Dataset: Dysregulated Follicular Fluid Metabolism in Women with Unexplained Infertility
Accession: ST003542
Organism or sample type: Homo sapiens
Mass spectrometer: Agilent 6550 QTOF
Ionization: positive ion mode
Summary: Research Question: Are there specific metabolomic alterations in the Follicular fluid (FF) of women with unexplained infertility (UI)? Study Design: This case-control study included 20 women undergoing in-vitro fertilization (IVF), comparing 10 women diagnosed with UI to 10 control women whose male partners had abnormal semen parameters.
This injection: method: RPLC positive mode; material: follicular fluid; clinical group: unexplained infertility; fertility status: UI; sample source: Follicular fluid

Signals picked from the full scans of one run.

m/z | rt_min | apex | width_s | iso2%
339.177 | 6.41 | 2.9e3 | 79 | -
200.199 | 6.47 | 7.8e3 | 33 | -
103.054 | 6.47 | 6.7e3 | 155 | -
308.194 | 6.47 | 6.6e3 | 30 | -
600.420 | 6.47 | 5.5e3 | 27 | -
337.102 | 6.47 | 5.2e3 | 37 | -
488.300 | 6.47 | 4.8e3 | 21 | -
402.279 | 6.47 | 4.5e3 | 24 | -
348.271 | 6.47 | 3.9e3 | 14 | -
295.116 | 6.47 | 3.7e3 | 21 | -
361.197 | 6.47 | 3.6e3 | 71 | -
453.165 | 6.47 | 3.5e3 | 24 | -
270.164 | 6.47 | 3.0e3 | 24 | -
442.208 | 6.47 | 3.0e3 | 18 | -
227.140 | 6.47 | 2.5e3 | 34 | -
269.164 | 6.52 | 1.4e4 | 37 | -
486.263 | 6.52 | 1.2e4 | 30 | -
149.058 | 6.52 | 1.2e4 | 33 | -
217.159 | 6.52 | 1.1e4 | 34 | -
437.309 | 6.52 | 1.1e4 | 30 | -
283.092 | 6.52 | 1.0e4 | 14 | -
245.116 | 6.52 | 9.9e3 | 23 | -
474.283 | 6.52 | 9.6e3 | 33 | -
438.315 | 6.52 | 5.9e3 | 24 | -
210.090 | 6.52 | 5.6e3 | 42 | -
441.206 | 6.52 | 4.5e3 | 30 | -
445.210 | 6.52 | 4.4e3 | 27 | -
485.270 | 6.52 | 4.0e3 | 18 | -
134.063 | 6.52 | 3.5e3 | 14 | -
364.249 | 6.52 | 3.5e3 | 24 | -
494.253 | 6.52 | 3.2e3 | 14 | -
420.215 | 6.58 | 1.5e4 | 27 | -
399.323 | 6.58 | 1.2e4 | 30 | -
107.085 | 6.58 | 1.1e4 | 64 | -
472.308 | 6.58 | 1.0e4 | 17 | -
162.127 | 6.58 | 9.8e3 | 20 | -
281.137 | 6.58 | 7.8e3 | 33 | -
275.168 | 6.58 | 4.2e3 | 29 | -
303.216 | 6.58 | 4.0e3 | 14 | -
386.247 | 6.58 | 3.9e3 | 46 | -
360.178 | 6.58 | 3.8e3 | 21 | -
177.163 | 6.58 | 3.0e3 | 40 | -
244.225 | 6.64 | 1.8e4 | 30 | -
346.292 | 6.64 | 1.1e4 | 30 | -
317.209 | 6.64 | 9.5e3 | 30 | -
346.260 | 6.64 | 6.9e3 | 33 | -
269.207 | 6.64 | 6.8e3 | 34 | -
331.129 | 6.64 | 6.7e3 | 26 | -
397.199 | 6.64 | 4.5e3 | 37 | -
362.252 | 6.64 | 4.0e3 | 29 | -
333.278 | 6.64 | 3.2e3 | 13 | -
225.184 | 6.64 | 2.7e3 | 73 | -
339.264 | 6.64 | 2.6e3 | 19 | -
161.095 | 6.69 | 1.2e4 | 36 | -
240.230 | 6.69 | 1.1e4 | 26 | -
216.050 | 6.69 | 1.1e4 | 16 | -
116.143 | 6.69 | 8.0e3 | 13 | -
203.105 | 6.69 | 7.2e3 | 32 | -
251.105 | 6.69 | 6.3e3 | 69 | -
416.306 | 6.69 | 5.6e3 | 22 | -
290.267 | 6.69 | 5.0e3 | 32 | -
477.237 | 6.69 | 4.6e3 | 19 | -
285.288 | 6.69 | 3.4e3 | 16 | -
335.101 | 6.69 | 3.3e3 | 22 | -
292.224 | 6.69 | 3.0e3 | 29 | -
389.264 | 6.69 | 2.5e3 | 20 | -
209.189 | 6.74 | 1.2e4 | 46 | -
200.142 | 6.74 | 1.1e4 | 16 | -
322.236 | 6.74 | 1.0e4 | 32 | -
263.199 | 6.74 | 9.1e3 | 76 | -
325.143 | 6.74 | 7.2e3 | 32 | -
338.266 | 6.74 | 7.2e3 | 45 | -
339.215 | 6.74 | 7.1e3 | 40 | -
571.319 | 6.74 | 6.0e3 | 23 | -
388.265 | 6.74 | 5.7e3 | 52 | -
195.080 | 6.74 | 4.8e3 | 25 | -
229.156 | 6.74 | 3.7e3 | 123 | -
288.251 | 6.74 | 3.7e3 | 25 | -
414.289 | 6.74 | 3.1e3 | 18 | -
358.148 | 6.80 | 1.1e4 | 19 | -
341.230 | 6.80 | 1.1e4 | 72 | -
432.343 | 6.80 | 9.3e3 | 18 | -
516.334 | 6.80 | 8.3e3 | 16 | -
223.074 | 6.80 | 8.0e3 | 28 | -
251.069 | 6.80 | 7.6e3 | 25 | -
340.139 | 6.80 | 4.3e3 | 12 | -
299.170 | 6.80 | 3.6e3 | 28 | -
239.198 | 6.80 | 3.2e3 | 19 | -
375.213 | 6.80 | 3.2e3 | 25 | -
418.275 | 6.80 | 3.0e3 | 66 | -
272.257 | 6.85 | 1.8e4 | 28 | -
363.212 | 6.85 | 1.8e4 | 48 | -
267.193 | 6.85 | 1.3e4 | 41 | -
251.199 | 6.85 | 1.3e4 | 113 | -
220.111 | 6.85 | 1.2e4 | 99 | -
403.136 | 6.85 | 1.0e4 | 32 | -
370.199 | 6.85 | 9.7e3 | 32 | -
321.202 | 6.85 | 9.0e3 | 120 | -
351.212 | 6.85 | 8.6e3 | 96 | -
390.174 | 6.85 | 8.3e3 | 19 | -
